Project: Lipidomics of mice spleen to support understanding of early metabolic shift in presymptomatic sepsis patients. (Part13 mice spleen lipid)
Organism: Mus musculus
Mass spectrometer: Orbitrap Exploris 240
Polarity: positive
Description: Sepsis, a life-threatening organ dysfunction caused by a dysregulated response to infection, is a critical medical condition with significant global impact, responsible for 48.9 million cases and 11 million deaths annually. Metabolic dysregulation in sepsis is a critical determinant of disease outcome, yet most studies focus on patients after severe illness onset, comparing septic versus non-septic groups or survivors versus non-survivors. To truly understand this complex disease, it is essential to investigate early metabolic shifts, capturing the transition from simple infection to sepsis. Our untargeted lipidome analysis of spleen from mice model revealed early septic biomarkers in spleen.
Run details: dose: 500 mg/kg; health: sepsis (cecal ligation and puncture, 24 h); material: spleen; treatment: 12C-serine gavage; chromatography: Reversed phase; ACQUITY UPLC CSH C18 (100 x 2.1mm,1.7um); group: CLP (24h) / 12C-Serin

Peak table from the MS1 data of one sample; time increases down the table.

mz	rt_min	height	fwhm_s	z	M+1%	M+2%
221.170	0.55	3.6e6	3	2	24	-
521.335	0.55	3.5e6	2	-	-	-
362.759	0.55	3.0e6	2	-	-	-
235.185	0.55	1.7e6	3	-	-	-
241.215	0.55	1.7e6	4	-	-	-
441.332	0.55	1.6e6	3	-	-	-
469.363	0.55	1.4e6	3	-	-	-
265.196	0.55	1.2e6	3	-	-	-
315.204	0.55	1.0e6	3	-	-	-
406.785	0.55	8.8e5	3	-	-	-
456.793	0.55	8.1e5	3	-	-	-
489.314	0.55	4.8e5	3	-	-	-
302.196	0.56	5.4e6	4	1	14	-
768.537	0.56	2.9e6	3	1	42	-
629.401	0.56	1.7e6	3	1	39	-
696.438	0.56	9.8e5	4	-	-	-
740.463	0.56	5.7e5	3	-	-	-
423.275	0.56	5.1e5	2	-	-	-
467.301	0.56	4.7e5	2	-	-	-
445.288	0.56	4.7e5	2	-	-	-
432.280	0.57	4.6e6	3	-	-	-
349.183	0.57	3.8e6	3	-	-	-
476.307	0.57	3.5e6	5	1	22	-
520.333	0.57	2.8e6	3	-	-	-
371.227	0.57	2.7e6	4	-	-	-
585.375	0.57	2.1e6	3	-	-	-
608.386	0.57	2.1e6	5	1	29	-
564.359	0.57	2.1e6	3	-	-	-
246.206	0.57	1.5e6	3	-	-	-
652.412	0.57	1.2e6	3	-	-	-
293.191	0.57	1.2e6	2	-	-	-
272.186	0.58	6.9e6	3	-	-	-
230.175	0.58	6.2e6	3	-	-	-
217.105	0.58	5.9e6	3	-	-	-
328.233	0.58	3.5e6	3	-	-	-
284.207	0.58	2.0e6	5	-	-	-
213.139	0.59	5.6e6	2	-	-	-
460.254	0.59	4.5e6	3	-	-	-
526.361	0.59	4.4e6	3	2	76	-
309.127	0.59	2.3e6	4	-	-	-
513.354	0.61	5.4e6	3	-	-	-
416.228	0.61	2.4e6	6	-	-	-
203.086	0.62	5.1e6	5	-	-	-
882.567	0.62	4.3e6	3	1	76	-
574.285	0.62	2.2e6	3	-	-	-
227.449	0.62	1.7e6	5	-	-	-
389.256	0.63	2.5e6	6	3	42	-
583.878	0.64	4.4e6	3	-	-	-
445.636	0.64	1.5e6	3	-	-	-
375.210	0.65	3.1e6	5	-	-	-
251.185	0.65	2.9e6	5	-	-	-
309.227	0.65	1.1e6	4	-	-	-
220.095	0.65	9.7e5	4	-	-	-
247.144	0.65	9.4e5	3	-	-	-
367.269	0.66	1.7e6	5	-	-	-
207.159	0.66	1.7e6	4	-	-	-
540.358	0.66	1.1e6	3	-	-	-
316.238	0.66	1.1e6	5	-	-	-
203.118	0.66	1.0e6	4	-	-	-
293.267	0.66	1.0e6	3	-	-	-
226.180	0.66	6.6e5	4	-	-	-
219.174	0.67	2.9e6	5	-	-	-
292.263	0.67	2.6e6	5	-	-	-
724.966	0.67	2.1e6	5	2	80	-
483.647	0.67	1.3e6	3	3	133	-
445.971	0.67	1.3e6	5	-	-	-
267.149	0.67	1.1e6	4	-	-	-
668.954	0.67	7.1e5	4	-	-	-
344.207	0.68	4.1e6	5	-	-	-
357.215	0.68	2.5e6	6	2	53	-
399.070	0.68	1.7e6	3	-	-	-
401.068	0.68	1.2e6	3	-	-	-
698.390	0.68	7.6e5	3	-	-	-
228.196	0.70	2.6e6	5	-	-	-
439.101	0.70	2.4e6	3	-	-	-
441.099	0.70	1.5e6	3	-	-	-
250.178	0.70	1.3e6	4	-	-	-
224.128	0.70	7.8e5	3	-	-	-
267.001	0.71	6.3e6	5	-	-	-
498.804	0.71	2.8e6	10	2	56	-
206.077	0.71	1.8e6	3	-	-	-
627.385	0.71	1.3e6	3	-	-	-
613.351	0.71	1.1e6	3	-	-	-
268.999	0.72	3.4e6	5	-	-	-
477.380	0.72	3.0e6	5	-	-	-
308.028	0.72	2.1e6	5	-	-	-
547.279	0.73	3.2e6	4	-	-	-
421.317	0.73	1.6e6	4	-	-	-
476.267	0.73	1.3e6	5	-	-	-
851.398	0.75	6.5e6	3	1	49	-
587.312	0.75	5.8e6	3	1	46	-
446.253	0.75	5.4e6	5	1	29	-
297.133	0.75	2.3e6	4	-	-	-
516.332	0.76	5.7e6	4	1	35	-
703.395	0.76	2.2e6	3	-	-	-
277.107	0.76	2.2e6	4	-	-	-
279.123	0.76	2.2e6	4	-	-	-
680.293	0.76	1.8e6	3	-	-	-
500.302	0.76	1.8e6	3	-	-	-
483.248	0.76	1.8e6	5	-	-	-
